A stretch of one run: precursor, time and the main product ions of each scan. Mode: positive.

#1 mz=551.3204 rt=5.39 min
msms:
  133.077: 1
  283.264: 1
  449.257: 2
  451.264: 1
  477.247: 4
  495.261: 1
  548.388: 2
  549.304: 9
  549.375: 2
  551.319: 100

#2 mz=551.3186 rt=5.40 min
msms:
  449.252: 4
  450.262: 1
  477.243: 4
  495.253: 2
  547.987: 1
  548.341: 2
  548.385: 1
  549.307: 15
  549.370: 4
  551.321: 100

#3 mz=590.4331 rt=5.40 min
msms:
  108.082: 26
  117.086: 96
  137.103: 22
  157.119: 17
  166.124: 19
  175.131: 100
  204.152: 23
  233.174: 45
  291.214: 19
  587.395: 22

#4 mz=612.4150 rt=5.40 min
msms:
  117.085: 2
  186.123: 2
  411.360: 3
  429.374: 2
  609.333: 7
  609.416: 5
  609.917: 3
  610.347: 4
  610.433: 3
  612.414: 100

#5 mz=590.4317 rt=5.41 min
msms:
  101.091: 21
  108.081: 46
  117.087: 100
  137.102: 36
  166.125: 21
  175.128: 81
  204.154: 26
  233.174: 47
  291.217: 18
  587.397: 23

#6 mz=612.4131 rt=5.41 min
msms:
  133.081: 2
  186.121: 2
  283.261: 5
  284.264: 2
  411.368: 2
  609.339: 3
  609.411: 5
  609.918: 2
  610.443: 2
  612.413: 100

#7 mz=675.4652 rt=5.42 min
msms:
  89.051: 4
  337.105: 8
  347.260: 10
  348.259: 19
  349.187: 3
  365.131: 13
  655.488: 3
  672.469: 6
  673.479: 37
  675.465: 100

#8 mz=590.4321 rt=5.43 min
msms:
  108.080: 42
  115.070: 14
  117.086: 57
  137.102: 38
  166.123: 20
  175.130: 71
  204.151: 25
  233.172: 39
  587.412: 100
  588.417: 55

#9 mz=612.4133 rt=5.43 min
msms:
  244.166: 3
  273.188: 3
  283.264: 11
  284.271: 4
  609.336: 5
  609.418: 8
  609.845: 5
  610.415: 5
  610.452: 4
  612.414: 100

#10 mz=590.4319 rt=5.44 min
msms:
  108.081: 61
  115.070: 15
  117.086: 65
  137.102: 55
  166.125: 30
  175.130: 59
  204.152: 24
  233.174: 37
  587.413: 100
  588.416: 56

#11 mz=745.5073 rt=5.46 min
msms:
  133.081: 1
  309.275: 1
  310.286: 1
  365.136: 1
  433.333: 1
  731.497: 1
  741.509: 1
  742.518: 1
  743.499: 2
  745.507: 100

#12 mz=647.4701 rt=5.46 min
msms:
  137.103: 2
  175.129: 2
  337.104: 4
  503.299: 1
  619.392: 1
  644.447: 5
  645.418: 4
  645.463: 4
  645.899: 2
  647.472: 100

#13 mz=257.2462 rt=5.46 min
msms:
  83.074: 11
  85.093: 16
  86.096: 14
  89.053: 26
  97.099: 9
  101.055: 8
  103.069: 24
  214.098: 12
  238.110: 10
  257.245: 100

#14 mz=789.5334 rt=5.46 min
msms:
  337.108: 3
  445.228: 2
  475.319: 2
  731.516: 3
  785.545: 5
  786.545: 3
  787.443: 2
  787.501: 5
  787.552: 5
  789.535: 100

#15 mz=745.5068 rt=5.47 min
msms:
  133.082: 1
  239.145: 1
  309.274: 1
  365.137: 1
  732.513: 1
  742.458: 1
  742.516: 2
  743.411: 2
  743.499: 5
  745.508: 100

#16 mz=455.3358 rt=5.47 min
msms:
  121.097: 2
  149.127: 2
  293.283: 2
  427.357: 3
  435.341: 2
  437.349: 5
  452.342: 2
  453.297: 4
  453.336: 8
  455.336: 100

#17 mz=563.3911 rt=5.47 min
msms:
  165.087: 10
  207.095: 9
  207.133: 57
  249.146: 9
  251.124: 18
  267.155: 19
  298.139: 13
  560.421: 100
  561.422: 32
  563.396: 31

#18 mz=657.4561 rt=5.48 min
msms:
  643.447: 1
  644.451: 1
  655.400: 1
  655.466: 1
  657.453: 100

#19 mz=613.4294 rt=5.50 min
msms:
  89.053: 1
  133.081: 1
  427.358: 1
  537.302: 1
  599.419: 1
  609.908: 1
  610.397: 1
  611.407: 5
  611.909: 2
  613.429: 100

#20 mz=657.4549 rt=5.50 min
msms:
  117.091: 1
  177.110: 3
  503.295: 1
  581.336: 1
  643.455: 2
  654.377: 2
  654.439: 1
  654.515: 1
  655.437: 4
  657.455: 100

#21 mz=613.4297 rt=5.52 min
msms:
  331.176: 1
  387.236: 1
  427.355: 2
  599.434: 3
  600.427: 1
  610.398: 2
  610.454: 2
  611.307: 1
  611.402: 7
  613.428: 100

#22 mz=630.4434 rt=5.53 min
msms:
  81.024: 26
  117.086: 68
  157.099: 40
  175.130: 66
  186.122: 100
  215.144: 57
  233.173: 32
  244.164: 44
  563.376: 24
  627.443: 37

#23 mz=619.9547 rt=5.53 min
msms:
  108.080: 34
  117.087: 75
  137.103: 55
  166.124: 41
  175.130: 100
  204.152: 37
  233.174: 55
  291.218: 26
  401.288: 44
  540.004: 49

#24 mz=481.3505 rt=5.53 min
msms:
  123.077: 1
  135.112: 1
  464.372: 3
  465.377: 1
  466.368: 1
  478.334: 2
  479.315: 1
  479.339: 1
  479.367: 2
  481.353: 100

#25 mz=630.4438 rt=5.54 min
msms:
  117.086: 52
  157.100: 31
  175.131: 42
  186.121: 100
  215.143: 53
  233.173: 26
  244.164: 31
  273.185: 21
  447.299: 16
  627.441: 19

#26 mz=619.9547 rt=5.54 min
msms:
  108.080: 53
  117.087: 100
  137.103: 52
  166.125: 44
  175.130: 83
  204.154: 47
  233.174: 45
  262.192: 21
  401.287: 22
  540.006: 33

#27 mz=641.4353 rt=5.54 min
msms:
  117.086: 3
  157.099: 2
  186.121: 5
  244.160: 2
  503.300: 1
  638.375: 2
  638.514: 2
  639.403: 3
  639.462: 4
  641.435: 100

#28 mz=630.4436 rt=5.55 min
msms:
  81.024: 25
  99.074: 18
  117.087: 49
  157.099: 35
  175.130: 41
  186.122: 100
  215.143: 63
  233.173: 32
  244.166: 50
  273.186: 32

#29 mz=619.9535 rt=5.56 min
msms:
  108.081: 85
  115.070: 28
  117.086: 100
  137.103: 51
  166.124: 43
  175.131: 77
  204.151: 44
  233.174: 51
  401.287: 30
  540.004: 39

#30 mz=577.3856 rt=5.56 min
msms:
  87.036: 3
  337.100: 3
  357.260: 13
  437.227: 13
  438.229: 4
  575.335: 5
  575.411: 48
  575.839: 5
  575.872: 4
  577.386: 100

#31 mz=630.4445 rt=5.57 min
msms:
  115.071: 25
  117.086: 52
  157.100: 26
  175.130: 42
  185.114: 29
  186.122: 100
  215.144: 51
  233.172: 30
  244.164: 54
  273.185: 25

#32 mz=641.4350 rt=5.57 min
msms:
  117.085: 2
  139.108: 1
  244.164: 2
  273.190: 1
  387.249: 1
  465.381: 2
  638.422: 2
  638.949: 1
  639.446: 5
  641.435: 100

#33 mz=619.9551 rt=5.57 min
msms:
  108.080: 68
  115.071: 61
  117.086: 66
  137.103: 82
  166.124: 51
  175.131: 100
  233.173: 58
  401.287: 35
  477.989: 32
  540.007: 45

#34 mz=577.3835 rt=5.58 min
msms:
  337.102: 5
  357.260: 11
  358.267: 3
  365.140: 2
  437.229: 14
  438.236: 3
  575.338: 10
  575.413: 55
  575.857: 4
  577.385: 100

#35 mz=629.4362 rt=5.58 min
msms:
  115.071: 36
  117.087: 41
  175.130: 47
  185.114: 100
  186.121: 49
  214.138: 35
  243.156: 33
  244.161: 33
  447.297: 30
  627.442: 38

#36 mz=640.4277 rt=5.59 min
msms:
  115.070: 3
  245.133: 3
  637.332: 5
  637.401: 5
  637.937: 3
  638.362: 2
  638.397: 3
  638.450: 3
  638.525: 2
  640.426: 100

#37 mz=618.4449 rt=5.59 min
msms:
  108.081: 96
  115.071: 57
  117.086: 100
  137.103: 65
  166.127: 64
  175.130: 94
  204.151: 74
  233.174: 71
  540.008: 53
  615.428: 71

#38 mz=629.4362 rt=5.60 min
msms:
  115.070: 93
  117.086: 68
  156.091: 34
  185.115: 100
  186.119: 64
  214.135: 63
  233.172: 41
  243.158: 49
  387.235: 42
  627.445: 77

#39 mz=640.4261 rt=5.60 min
msms:
  117.086: 5
  175.128: 5
  421.358: 4
  503.302: 6
  637.319: 5
  637.436: 11
  638.376: 7
  638.462: 9
  638.513: 7
  640.426: 100

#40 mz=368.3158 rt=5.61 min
msms:
  171.974: 4
  179.040: 3
  262.261: 4
  263.236: 7
  280.264: 7
  322.281: 5
  326.305: 26
  327.308: 7
  366.141: 41
  368.317: 100

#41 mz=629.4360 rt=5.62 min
msms:
  115.069: 65
  185.113: 100
  214.137: 31
  243.155: 28
  387.239: 29
  619.400: 48
  619.892: 32
  626.411: 86
  626.915: 87
  627.443: 79

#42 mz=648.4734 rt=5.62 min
msms:
  108.081: 29
  117.086: 100
  175.131: 89
  204.153: 23
  233.173: 60
  262.195: 24
  278.990: 29
  337.105: 88
  641.407: 27
  645.481: 59

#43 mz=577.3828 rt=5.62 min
msms:
  337.106: 4
  357.258: 10
  358.261: 3
  437.225: 9
  438.230: 3
  575.337: 11
  575.413: 40
  575.838: 4
  575.872: 6
  577.384: 100

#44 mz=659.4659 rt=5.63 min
msms:
  117.087: 92
  175.130: 61
  186.121: 89
  215.143: 100
  233.172: 49
  244.164: 53
  273.184: 35
  656.440: 36
  657.485: 74
  659.473: 45

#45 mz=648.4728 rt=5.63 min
msms:
  108.081: 38
  115.071: 24
  117.087: 100
  175.130: 96
  195.146: 18
  204.153: 21
  233.171: 41
  291.216: 19
  337.104: 40
  645.490: 31

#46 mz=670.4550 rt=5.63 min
msms:
  175.131: 3
  407.204: 4
  663.414: 4
  663.918: 4
  667.392: 5
  667.511: 23
  667.785: 5
  668.122: 6
  668.515: 10
  670.455: 100

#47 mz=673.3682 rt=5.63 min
msms:
  407.196: 4
  543.231: 3
  617.303: 2
  663.418: 4
  670.456: 100
  670.958: 93
  671.459: 46
  673.373: 27

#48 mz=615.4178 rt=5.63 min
msms:
  87.038: 34
  200.118: 37
  229.140: 22
  258.167: 26
  599.420: 31
  612.411: 57
  612.914: 28
  613.424: 100
  613.471: 65
  615.424: 84

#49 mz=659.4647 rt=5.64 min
msms:
  117.086: 100
  157.099: 35
  175.130: 46
  186.122: 92
  215.143: 74
  233.174: 33
  244.165: 49
  273.187: 40
  447.292: 33
  657.462: 30

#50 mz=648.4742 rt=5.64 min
msms:
  108.081: 59
  117.086: 86
  137.103: 36
  166.125: 32
  175.130: 100
  204.153: 32
  233.174: 81
  262.194: 33
  291.215: 29
  337.105: 33

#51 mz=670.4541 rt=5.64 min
msms:
  244.158: 2
  659.468: 2
  663.919: 2
  667.464: 9
  667.791: 6
  667.950: 2
  667.976: 2
  668.482: 5
  668.517: 6
  670.456: 100

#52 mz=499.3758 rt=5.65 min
msms:
  137.087: 2
  163.073: 2
  381.279: 2
  482.373: 2
  496.344: 2
  496.392: 1
  497.280: 2
  497.312: 3
  497.375: 13
  499.376: 100

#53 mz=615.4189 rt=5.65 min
msms:
  87.039: 55
  117.084: 23
  133.079: 24
  200.120: 80
  203.127: 22
  425.335: 24
  612.413: 54
  612.451: 62
  612.915: 26
  613.454: 100

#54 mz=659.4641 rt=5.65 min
msms:
  117.086: 67
  157.101: 30
  175.131: 51
  186.121: 100
  215.144: 61
  233.173: 31
  244.164: 49
  273.186: 33
  302.208: 27
  389.255: 25

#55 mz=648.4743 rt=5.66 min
msms:
  108.080: 60
  115.071: 18
  117.085: 73
  137.103: 43
  166.125: 35
  175.130: 100
  204.152: 28
  233.173: 76
  262.195: 20
  291.215: 26

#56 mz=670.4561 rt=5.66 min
msms:
  117.086: 2
  233.175: 2
  244.164: 2
  663.918: 2
  667.444: 5
  667.508: 5
  667.797: 2
  667.979: 3
  668.475: 5
  670.455: 100

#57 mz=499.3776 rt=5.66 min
msms:
  261.105: 2
  381.275: 3
  423.293: 2
  438.347: 2
  439.324: 3
  496.337: 2
  497.285: 2
  497.366: 17
  497.434: 3
  499.376: 100

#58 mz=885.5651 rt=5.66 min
msms:
  515.336: 2
  515.363: 3
  533.370: 2
  577.387: 8
  621.416: 3
  864.575: 3
  865.594: 3
  883.557: 6
  883.595: 6
  885.566: 100

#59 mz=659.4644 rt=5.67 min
msms:
  117.086: 56
  157.100: 22
  175.130: 39
  186.121: 100
  215.143: 56
  233.173: 26
  244.164: 39
  273.185: 30
  447.291: 21
  563.375: 18

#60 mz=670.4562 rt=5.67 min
msms:
  186.121: 3
  641.406: 1
  663.419: 2
  663.929: 2
  667.448: 5
  667.508: 3
  667.785: 3
  668.118: 2
  668.486: 4
  670.454: 100

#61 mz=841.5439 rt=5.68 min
msms:
  455.162: 3
  471.326: 3
  533.365: 11
  534.365: 3
  577.388: 3
  837.524: 2
  838.526: 2
  839.569: 10
  839.666: 2
  841.542: 100

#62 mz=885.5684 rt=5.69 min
msms:
  533.359: 3
  577.392: 8
  595.326: 2
  639.344: 3
  881.645: 2
  882.603: 2
  882.633: 2
  883.557: 3
  883.606: 6
  885.567: 100

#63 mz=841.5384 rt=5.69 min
msms:
  455.160: 3
  471.321: 2
  489.340: 2
  533.366: 7
  577.388: 2
  595.318: 3
  821.563: 2
  838.606: 2
  839.560: 9
  841.540: 100

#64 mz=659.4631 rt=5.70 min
msms:
  115.070: 51
  117.087: 54
  175.129: 50
  185.114: 56
  186.122: 100
  215.143: 83
  233.173: 45
  244.165: 55
  273.184: 43
  657.488: 50

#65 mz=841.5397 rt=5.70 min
msms:
  455.171: 3
  489.343: 2
  533.368: 9
  595.323: 2
  820.566: 2
  821.569: 3
  837.558: 3
  838.555: 2
  839.574: 8
  841.540: 100

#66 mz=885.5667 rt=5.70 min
msms:
  489.335: 2
  515.360: 3
  533.365: 5
  577.390: 7
  578.393: 2
  881.581: 2
  882.594: 2
  883.555: 4
  883.602: 5
  885.568: 100

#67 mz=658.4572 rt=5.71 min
msms:
  115.070: 84
  117.086: 79
  175.129: 55
  185.113: 100
  186.122: 85
  214.136: 80
  215.143: 70
  243.157: 47
  273.184: 47
  655.434: 43

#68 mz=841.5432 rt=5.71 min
msms:
  367.112: 2
  455.164: 2
  471.328: 3
  489.340: 2
  533.368: 7
  820.552: 2
  837.591: 3
  839.527: 4
  839.571: 4
  841.542: 100

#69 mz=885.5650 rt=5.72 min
msms:
  445.360: 2
  471.330: 2
  533.360: 2
  577.390: 6
  595.315: 2
  639.343: 2
  864.578: 3
  881.601: 2
  883.613: 4
  885.567: 100

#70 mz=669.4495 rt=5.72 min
msms:
  115.070: 5
  401.288: 5
  663.422: 10
  663.920: 7
  665.440: 8
  666.440: 41
  667.452: 33
  667.503: 13
  667.792: 21
  669.448: 100

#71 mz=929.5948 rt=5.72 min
msms:
  489.344: 1
  499.374: 4
  515.356: 2
  577.391: 3
  621.417: 2
  908.617: 2
  926.664: 2
  927.577: 3
  927.631: 3
  929.594: 100

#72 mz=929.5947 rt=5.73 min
msms:
  499.372: 2
  515.357: 1
  533.364: 2
  577.393: 7
  578.396: 2
  621.420: 3
  908.615: 2
  909.624: 2
  927.618: 3
  929.592: 100

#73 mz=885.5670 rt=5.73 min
msms:
  411.134: 2
  459.319: 2
  499.200: 2
  515.353: 3
  533.364: 5
  577.391: 3
  864.592: 2
  882.589: 2
  883.597: 3
  885.567: 100

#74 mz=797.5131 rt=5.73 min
msms:
  367.111: 4
  411.138: 4
  427.302: 2
  459.326: 4
  489.341: 8
  490.337: 2
  533.364: 4
  793.547: 4
  795.542: 5
  797.515: 100

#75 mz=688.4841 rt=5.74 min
msms:
  81.025: 36
  117.085: 69
  157.101: 43
  175.130: 62
  186.120: 100
  215.144: 82
  685.404: 34
  685.485: 56
  685.898: 35
  686.487: 54

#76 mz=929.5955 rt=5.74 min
msms:
  489.341: 2
  499.377: 1
  515.356: 1
  533.366: 3
  577.394: 5
  621.416: 2
  639.344: 2
  925.657: 1
  927.625: 2
  929.593: 100

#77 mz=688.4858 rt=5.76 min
msms:
  117.086: 100
  157.101: 40
  175.130: 46
  186.121: 93
  215.144: 91
  233.174: 34
  244.165: 76
  273.186: 47
  302.206: 30
  685.480: 26

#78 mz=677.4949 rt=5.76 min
msms:
  108.080: 32
  117.086: 80
  137.103: 49
  166.124: 34
  175.130: 100
  204.150: 53
  233.172: 63
  674.409: 87
  674.911: 70
  675.416: 31

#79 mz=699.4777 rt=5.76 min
msms:
  215.141: 2
  311.297: 3
  679.454: 2
  696.421: 12
  696.928: 15
  696.994: 4
  697.426: 8
  697.495: 3
  697.942: 2
  699.476: 100

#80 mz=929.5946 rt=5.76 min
msms:
  411.138: 1
  455.166: 2
  471.324: 1
  515.353: 2
  533.369: 3
  577.397: 3
  578.392: 2
  908.613: 2
  927.643: 2
  929.593: 100

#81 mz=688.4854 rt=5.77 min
msms:
  117.086: 66
  175.129: 48
  186.122: 100
  215.144: 94
  233.175: 37
  244.164: 69
  273.186: 40
  302.206: 38
  447.292: 31
  505.335: 30

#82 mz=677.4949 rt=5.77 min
msms:
  108.081: 50
  117.087: 91
  137.103: 53
  166.124: 32
  175.130: 100
  204.153: 55
  233.174: 96
  262.195: 31
  674.409: 56
  674.909: 39

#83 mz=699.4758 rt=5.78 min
msms:
  117.085: 2
  175.133: 2
  186.127: 2
  696.424: 12
  696.921: 7
  696.990: 4
  697.425: 6
  697.481: 3
  697.927: 2
  699.476: 100

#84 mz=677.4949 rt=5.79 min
msms:
  108.081: 54
  115.070: 24
  117.086: 78
  137.103: 53
  166.124: 30
  175.130: 100
  204.152: 53
  233.173: 69
  291.217: 24
  674.410: 28

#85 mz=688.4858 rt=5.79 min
msms:
  117.087: 71
  157.100: 45
  175.131: 47
  186.121: 100
  215.144: 62
  233.174: 36
  244.166: 46
  273.185: 44
  447.294: 28
  505.335: 32

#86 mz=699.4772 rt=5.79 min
msms:
  175.131: 3
  273.188: 2
  389.252: 2
  696.420: 4
  696.482: 2
  696.926: 3
  697.001: 3
  697.427: 3
  697.502: 3
  699.476: 100

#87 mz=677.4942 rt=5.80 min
msms:
  108.081: 69
  115.071: 34
  117.087: 92
  137.103: 59
  166.126: 47
  175.130: 100
  204.153: 61
  233.173: 91
  262.195: 34
  291.218: 37

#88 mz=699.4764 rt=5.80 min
msms:
  175.130: 1
  186.124: 1
  273.183: 2
  563.380: 1
  696.429: 3
  696.932: 2
  696.995: 3
  697.431: 2
  697.504: 4
  699.477: 100

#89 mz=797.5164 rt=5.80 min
msms:
  367.111: 3
  411.139: 2
  427.303: 2
  445.313: 5
  489.340: 7
  490.345: 2
  551.297: 2
  776.541: 2
  795.549: 3
  797.515: 100

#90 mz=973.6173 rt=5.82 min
msms:
  367.111: 2
  411.138: 2
  445.316: 3
  489.344: 2
  515.354: 2
  533.371: 3
  577.390: 3
  639.342: 2
  952.635: 3
  973.619: 100

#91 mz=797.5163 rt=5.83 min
msms:
  367.113: 2
  383.275: 2
  401.290: 1
  411.139: 2
  427.299: 1
  445.312: 3
  489.339: 4
  776.537: 1
  795.547: 2
  797.515: 100

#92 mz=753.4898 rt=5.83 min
msms:
  323.087: 1
  367.117: 4
  383.274: 2
  401.286: 2
  411.139: 1
  445.313: 8
  446.321: 1
  507.265: 2
  751.513: 2
  753.489: 100

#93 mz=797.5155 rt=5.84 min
msms:
  323.090: 2
  367.113: 4
  401.285: 2
  411.140: 2
  427.299: 1
  445.315: 5
  489.341: 4
  490.344: 1
  776.545: 1
  797.515: 100

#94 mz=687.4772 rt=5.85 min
msms:
  81.025: 33
  115.071: 45
  117.087: 46
  185.112: 67
  186.119: 80
  214.137: 38
  684.452: 100
  684.953: 70
  685.469: 46
  687.483: 90

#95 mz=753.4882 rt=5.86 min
msms:
  175.130: 1
  323.085: 4
  367.112: 3
  383.274: 1
  401.289: 4
  445.314: 5
  446.317: 2
  507.272: 1
  751.522: 2
  753.489: 100

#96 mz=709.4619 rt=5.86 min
msms:
  117.086: 3
  175.131: 4
  233.175: 4
  323.086: 5
  357.264: 2
  401.288: 7
  445.316: 3
  707.397: 4
  707.487: 6
  709.462: 100

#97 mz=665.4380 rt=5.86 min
msms:
  87.037: 5
  117.085: 5
  175.130: 7
  323.087: 4
  357.260: 4
  401.288: 8
  662.440: 4
  662.940: 3
  663.471: 7
  665.437: 100

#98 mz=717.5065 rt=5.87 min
msms:
  99.077: 33
  117.086: 100
  175.129: 56
  186.123: 73
  215.144: 93
  233.174: 42
  244.164: 85
  389.263: 38
  715.526: 89
  717.508: 49

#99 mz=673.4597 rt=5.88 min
msms:
  87.038: 77
  115.070: 39
  117.087: 44
  157.119: 25
  175.133: 44
  186.117: 48
  200.118: 93
  229.142: 56
  287.191: 26
  671.500: 100

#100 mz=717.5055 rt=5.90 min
msms:
  81.025: 20
  117.086: 51
  157.100: 36
  175.130: 38
  186.122: 100
  215.143: 64
  233.173: 26
  244.164: 45
  273.186: 32
  447.294: 16

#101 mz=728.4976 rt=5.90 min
msms:
  117.088: 3
  175.130: 3
  215.145: 2
  233.175: 2
  337.106: 2
  389.257: 2
  724.969: 2
  726.019: 4
  726.518: 3
  728.498: 100

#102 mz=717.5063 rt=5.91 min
msms:
  117.086: 54
  175.131: 65
  186.121: 100
  215.144: 89
  244.165: 89
  273.186: 67
  302.208: 40
  389.252: 51
  447.293: 37
  505.333: 37

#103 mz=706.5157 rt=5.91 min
msms:
  108.081: 61
  115.071: 30
  117.086: 82
  137.103: 45
  166.126: 40
  175.130: 100
  204.152: 51
  233.174: 70
  262.196: 31
  291.216: 30

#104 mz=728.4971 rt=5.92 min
msms:
  117.088: 2
  186.120: 2
  233.174: 2
  273.188: 2
  724.967: 2
  725.418: 2
  725.524: 2
  726.021: 3
  726.521: 2
  728.497: 100

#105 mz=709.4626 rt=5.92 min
msms:
  108.081: 20
  117.087: 23
  137.103: 15
  166.125: 15
  175.130: 28
  204.152: 12
  233.174: 24
  262.195: 10
  291.217: 9
  709.462: 100

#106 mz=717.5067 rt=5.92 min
msms:
  117.086: 72
  157.100: 40
  175.130: 54
  186.122: 100
  215.143: 84
  244.164: 92
  273.186: 67
  302.206: 51
  331.228: 37
  447.292: 39

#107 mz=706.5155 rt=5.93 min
msms:
  108.081: 75
  115.071: 35
  117.086: 70
  137.103: 64
  166.126: 36
  175.130: 100
  204.153: 52
  233.173: 82
  262.195: 26
  291.216: 35

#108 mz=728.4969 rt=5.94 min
msms:
  117.087: 3
  175.130: 3
  215.146: 2
  233.171: 2
  244.165: 2
  273.185: 2
  725.444: 2
  726.018: 4
  726.516: 3
  728.496: 100

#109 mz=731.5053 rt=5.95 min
msms:
  117.086: 2
  727.489: 6
  727.993: 15
  728.497: 100
  728.999: 90
  729.501: 43
  730.004: 15
  731.506: 21

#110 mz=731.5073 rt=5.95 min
msms:
  117.086: 2
  141.159: 2
  175.130: 3
  727.490: 7
  727.991: 21
  728.496: 100
  728.998: 82
  729.500: 38
  730.001: 13
  731.509: 20

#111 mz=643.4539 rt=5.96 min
msms:
  85.094: 10
  108.082: 15
  117.087: 13
  141.159: 4
  175.130: 11
  229.212: 8
  415.244: 6
  503.295: 6
  641.461: 8
  643.454: 100

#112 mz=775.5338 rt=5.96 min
msms:
  85.094: 7
  133.082: 8
  141.159: 5
  185.188: 6
  273.246: 9
  274.244: 5
  371.215: 6
  415.241: 5
  773.566: 15
  775.531: 100

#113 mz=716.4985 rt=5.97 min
msms:
  117.087: 40
  186.121: 47
  215.146: 43
  233.174: 33
  244.165: 50
  273.186: 40
  505.332: 31
  713.473: 100
  713.976: 62
  714.477: 35

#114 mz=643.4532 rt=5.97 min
msms:
  99.111: 5
  117.087: 13
  175.132: 10
  187.035: 4
  229.214: 6
  233.173: 5
  275.085: 5
  503.293: 5
  641.458: 6
  643.456: 100

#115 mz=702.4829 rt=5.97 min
msms:
  87.038: 53
  101.091: 33
  108.081: 60
  115.072: 38
  117.087: 100
  157.118: 34
  175.129: 80
  204.154: 37
  233.175: 41
  687.487: 49

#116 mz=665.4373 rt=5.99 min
msms:
  108.081: 2
  175.130: 2
  279.065: 2
  295.223: 1
  323.090: 2
  357.261: 7
  401.286: 4
  663.463: 4
  663.555: 2
  665.436: 100

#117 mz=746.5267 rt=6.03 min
msms:
  117.086: 72
  175.130: 78
  186.122: 100
  215.143: 87
  233.173: 44
  244.165: 86
  273.187: 65
  302.208: 41
  731.507: 35
  744.844: 47

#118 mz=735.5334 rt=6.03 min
msms:
  108.080: 52
  115.070: 34
  117.086: 84
  137.103: 41
  175.130: 97
  204.152: 46
  233.173: 100
  262.194: 53
  291.217: 32
  732.510: 28

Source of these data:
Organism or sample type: Homo sapiens
Instrument: maXis
Material: skin
Clinical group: healthy
Project: DrugMetabolism
